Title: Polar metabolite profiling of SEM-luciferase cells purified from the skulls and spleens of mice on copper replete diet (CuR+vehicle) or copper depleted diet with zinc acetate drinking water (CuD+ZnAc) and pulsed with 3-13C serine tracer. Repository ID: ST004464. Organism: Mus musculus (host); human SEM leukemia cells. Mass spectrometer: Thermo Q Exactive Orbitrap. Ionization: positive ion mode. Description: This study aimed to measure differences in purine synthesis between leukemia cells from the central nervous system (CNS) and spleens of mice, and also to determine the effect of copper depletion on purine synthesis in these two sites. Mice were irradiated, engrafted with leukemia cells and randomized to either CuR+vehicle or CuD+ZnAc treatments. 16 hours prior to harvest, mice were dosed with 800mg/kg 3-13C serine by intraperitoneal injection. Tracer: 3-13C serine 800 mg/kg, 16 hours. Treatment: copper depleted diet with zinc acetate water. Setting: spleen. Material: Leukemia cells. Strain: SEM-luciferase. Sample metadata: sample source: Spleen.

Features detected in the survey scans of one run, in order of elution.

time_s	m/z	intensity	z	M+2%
724	322.020	1.0e5	-	-
724	201.232	8.2e4	-	-
724	181.990	8.1e4	-	-
724	330.250	7.2e4	-	-
724	240.155	6.4e4	-	-
724	502.214	6.1e4	-	-
724	171.076	6.1e4	-	-
724	160.075	5.8e4	-	-
724	273.025	5.0e4	-	-
724	139.075	4.9e4	-	-
725	457.295	1.7e5	-	-
725	709.902	1.5e5	-	-
725	477.056	1.4e5	-	-
725	828.059	1.3e5	2	-
725	350.289	8.1e4	-	-
725	454.995	7.4e4	-	-
725	337.017	6.5e4	-	-
725	152.034	6.5e4	-	-
725	188.091	6.5e4	-	-
725	230.134	5.9e4	-	-
725	153.065	5.7e4	-	-
725	166.049	5.3e4	-	-
726	174.039	6.8e4	-	-
726	162.054	6.2e4	-	-
726	226.104	5.9e4	-	-
726	256.148	5.7e4	-	-
726	147.080	5.6e4	-	-
728	409.037	8.1e4	-	-
728	223.093	6.0e4	-	-
730	427.063	2.4e5	-	-
730	433.014	1.6e5	-	-
730	709.759	1.4e5	-	-
730	118.081	8.5e4	-	-
730	172.115	6.8e4	-	-
730	344.191	5.3e4	-	-
731	218.984	1.9e5	-	-
731	287.243	8.8e4	-	-
731	248.034	8.6e4	-	-
731	485.024	6.6e4	-	-
731	365.087	6.4e4	-	-
